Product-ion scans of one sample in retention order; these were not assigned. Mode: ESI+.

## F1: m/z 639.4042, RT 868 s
[639.406,100]
[184.077,10]
[177.022,9]
[232.082,8]
[265.323,8]
[449.663,8]
[335.115,8]
[304.211,8]
[377.069,8]
[156.068,8]

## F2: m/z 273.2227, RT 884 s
[273.224,100]
[159.119,29]
[217.160,25]
[119.084,23]
[122.071,21]
[107.086,17]
[133.103,17]
[161.133,16]
[163.114,16]
[177.161,16]

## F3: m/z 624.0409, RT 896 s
[622.038,100]
[540.012,12]
[477.995,4]
[558.022,4]

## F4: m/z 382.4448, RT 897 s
[382.443,100]
[214.252,23]
[212.235,16]
[338.341,12]
[215.255,12]
[226.104,10]
[128.118,10]
[316.312,10]
[320.081,10]
[346.849,9]

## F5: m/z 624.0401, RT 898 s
[622.037,100]
[540.013,12]
[477.995,5]
[558.022,4]
[393.976,3]

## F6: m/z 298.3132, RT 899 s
[298.312,100]
[256.267,14]
[115.962,13]
[102.095,13]
[107.091,8]
[150.079,8]
[105.075,8]
[211.166,8]
[260.922,8]
[201.189,8]

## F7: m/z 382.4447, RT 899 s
[382.447,100]
[214.254,18]
[163.118,15]
[323.150,13]
[217.158,11]
[114.087,10]
[303.169,10]
[367.368,10]
[264.078,10]
[133.065,10]

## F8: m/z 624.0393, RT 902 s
[622.035,100]
[540.010,11]
[477.993,4]
[558.020,4]

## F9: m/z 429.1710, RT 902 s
[159.016,100]
[426.410,73]
[392.927,72]
[416.159,72]
[283.225,67]
[229.030,63]
[408.275,62]
[145.989,58]
[427.322,58]
[335.143,57]

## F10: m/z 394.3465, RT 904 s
[394.347,100]
[134.096,30]
[149.103,8]
[156.983,8]
[116.985,7]
[172.984,7]
[180.062,7]
[125.102,6]
[187.026,6]
[152.972,6]

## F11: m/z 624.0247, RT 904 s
[622.023,100]
[540.000,14]
[477.982,5]
[558.011,4]
[475.988,3]
[393.966,3]
[455.982,3]

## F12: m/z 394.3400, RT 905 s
[394.341,100]
[134.094,21]
[323.257,12]
[189.003,5]
[174.987,5]
[349.181,4]
[331.174,4]
[158.989,4]
[118.974,3]
[322.246,3]

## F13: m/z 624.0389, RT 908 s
[622.036,100]
[540.011,16]
[477.993,8]
[558.021,6]
[455.990,5]
[475.998,5]
[393.975,4]
[413.979,3]

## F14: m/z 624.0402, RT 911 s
[622.035,100]
[540.011,13]
[477.993,5]
[558.021,4]
[393.974,4]
[455.991,4]

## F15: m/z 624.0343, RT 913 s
[622.031,100]
[540.007,14]
[477.991,5]
[558.017,5]
[475.993,4]
[455.987,4]
[393.971,3]
[624.033,3]

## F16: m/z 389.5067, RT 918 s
[149.023,100]
[150.025,13]
[299.831,11]
[217.900,11]
[337.977,9]
[132.971,9]
[131.003,8]
[103.009,8]
[143.958,8]
[215.883,8]

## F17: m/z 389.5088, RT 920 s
[149.022,100]
[117.958,13]
[328.182,11]
[245.155,11]
[133.968,10]
[200.991,10]
[250.857,10]
[217.982,9]
[182.011,9]
[259.802,9]

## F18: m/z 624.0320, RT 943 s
[622.029,100]
[540.004,13]
[477.988,6]
[558.016,5]
[393.968,3]

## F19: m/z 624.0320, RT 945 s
[622.029,100]
[540.005,13]
[477.987,4]
[558.015,4]
[475.992,3]
[393.969,3]

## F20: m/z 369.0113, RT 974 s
[247.930,100]
[331.954,85]
[295.946,81]
[341.237,81]
[296.944,70]
[271.931,69]
[339.211,67]
[313.939,66]
[355.946,61]
[297.988,60]

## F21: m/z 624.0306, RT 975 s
[622.028,100]
[540.004,13]
[477.987,4]
[558.014,4]

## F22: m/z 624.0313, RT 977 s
[622.029,100]
[540.004,11]
[477.987,4]
[558.014,4]

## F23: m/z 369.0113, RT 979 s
[341.232,100]
[254.921,85]
[252.935,83]
[267.940,61]
[229.924,60]
[355.955,60]
[311.944,59]
[353.957,59]
[331.958,58]
[232.921,56]

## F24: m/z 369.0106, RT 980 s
[331.953,100]
[247.932,62]
[355.954,58]
[353.951,41]
[274.930,36]
[242.939,36]
[245.933,35]
[229.919,31]
[359.243,30]
[315.025,30]

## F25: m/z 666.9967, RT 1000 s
[622.025,100]
[623.023,31]
[540.002,20]
[558.011,20]
[415.975,19]
[519.992,17]
[562.009,14]
[602.021,14]
[541.051,13]
[475.994,12]

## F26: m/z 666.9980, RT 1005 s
[622.025,100]
[602.013,25]
[623.029,16]
[540.005,12]
[331.955,9]
[477.988,9]
[519.992,9]
[473.573,8]
[185.974,7]
[224.936,7]

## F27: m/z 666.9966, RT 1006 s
[622.026,100]
[540.003,33]
[623.035,18]
[334.946,15]
[582.016,15]
[602.022,15]
[435.997,11]
[558.674,9]
[485.924,9]
[408.726,8]

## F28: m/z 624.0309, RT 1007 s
[622.029,100]
[540.004,12]
[477.987,5]
[558.014,4]
[475.991,3]

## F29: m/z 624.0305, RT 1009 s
[622.029,100]
[540.004,12]
[477.988,5]
[558.014,4]
[393.969,3]
[475.991,3]

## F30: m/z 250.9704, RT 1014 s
[115.959,100]
[133.969,35]
[203.938,13]
[73.031,12]
[184.149,12]
[168.921,11]
[93.000,10]
[195.936,10]
[164.967,10]
[224.933,10]

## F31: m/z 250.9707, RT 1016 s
[115.959,100]
[133.967,48]
[113.963,29]
[98.986,15]
[116.962,14]
[149.909,12]
[206.981,12]
[226.950,12]
[152.952,12]
[159.975,11]

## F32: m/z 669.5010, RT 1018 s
[622.026,100]
[540.005,33]
[602.020,29]
[519.999,22]
[582.011,17]
[623.032,17]
[413.970,16]
[541.004,15]
[554.332,13]
[287.011,13]

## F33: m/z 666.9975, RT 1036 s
[622.027,100]
[623.031,36]
[540.004,31]
[602.021,20]
[538.765,14]
[416.968,11]
[424.822,10]
[269.999,10]
[449.714,10]
[364.025,9]

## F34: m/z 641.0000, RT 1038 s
[602.017,100]
[541.998,18]
[455.988,17]
[518.998,17]
[603.025,16]
[595.292,15]
[622.136,14]
[540.007,13]
[619.966,12]
[562.005,12]

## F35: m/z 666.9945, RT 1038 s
[622.023,100]
[623.028,35]
[351.957,20]
[602.021,20]
[629.445,19]
[457.503,18]
[318.847,15]
[184.023,14]
[270.921,14]
[603.025,13]

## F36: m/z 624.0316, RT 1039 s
[622.028,100]
[540.004,12]
[477.987,5]
[558.014,4]
[475.991,3]

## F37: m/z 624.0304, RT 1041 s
[622.028,100]
[540.004,13]
[477.987,5]
[558.014,4]
[475.991,3]
[393.969,3]

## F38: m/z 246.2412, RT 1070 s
[246.243,100]
[148.081,19]
[173.112,17]
[112.996,16]
[188.985,14]
[125.090,13]
[172.107,13]
[165.041,12]
[228.229,12]
[229.934,12]

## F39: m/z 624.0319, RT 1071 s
[622.029,100]
[540.004,10]
[477.987,5]
[558.015,4]
[475.990,3]
[393.970,3]

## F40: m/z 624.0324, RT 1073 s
[622.029,100]
[540.005,12]
[477.987,5]
[558.015,4]
[393.969,3]

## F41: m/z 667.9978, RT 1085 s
[622.023,100]
[623.041,34]
[564.351,16]
[372.912,14]
[540.004,14]
[230.993,13]
[303.019,13]
[624.016,13]
[354.164,13]
[326.229,13]

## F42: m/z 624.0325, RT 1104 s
[622.028,100]
[540.004,14]
[477.987,5]
[558.014,5]
[393.969,3]

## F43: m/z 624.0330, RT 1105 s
[622.029,100]
[540.005,13]
[477.987,5]
[558.016,5]
[393.969,4]
[475.992,3]

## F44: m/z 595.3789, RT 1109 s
[595.379,100]
[336.126,10]
[184.070,10]
[132.059,9]
[335.120,9]
[593.322,8]
[301.141,8]
[95.088,8]
[308.159,6]
[301.174,6]

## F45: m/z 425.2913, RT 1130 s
[425.291,100]
[295.168,70]
[140.998,69]
[186.987,69]
[156.993,68]
[195.138,68]
[95.087,67]
[132.101,67]
[285.142,64]
[184.927,63]

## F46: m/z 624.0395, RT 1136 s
[622.035,100]
[540.011,13]
[477.993,6]
[558.021,5]
[393.973,4]

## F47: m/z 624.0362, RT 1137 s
[622.033,100]
[540.008,13]
[477.991,5]
[558.018,4]
[393.971,4]
[455.988,3]

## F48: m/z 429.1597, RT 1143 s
[415.136,100]
[416.148,63]
[161.024,60]
[383.293,57]
[120.979,56]
[336.153,55]
[171.115,52]
[394.006,52]
[180.871,50]
[191.018,49]

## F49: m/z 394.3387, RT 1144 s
[394.339,100]
[134.094,16]
[322.251,9]
[311.167,6]
[149.026,5]
[320.140,5]
[135.102,5]
[242.867,5]
[215.035,5]
[323.251,5]

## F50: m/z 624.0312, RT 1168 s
[622.029,100]
[540.005,13]
[477.988,5]
[558.015,4]
[393.969,3]
[475.992,3]

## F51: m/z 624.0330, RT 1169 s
[622.028,100]
[540.005,15]
[477.987,6]
[558.015,5]
[455.988,4]
[475.992,4]
[393.969,4]
[413.975,3]

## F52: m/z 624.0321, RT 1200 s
[622.028,100]
[540.005,11]
[477.987,5]
[558.014,4]
[393.969,3]

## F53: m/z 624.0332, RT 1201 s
[622.030,100]
[540.005,12]
[477.988,5]
[558.015,4]
[393.969,3]
[455.986,3]

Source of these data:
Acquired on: maXis
Method: organic extract, maXis
Run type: blank
Project: Human dataset
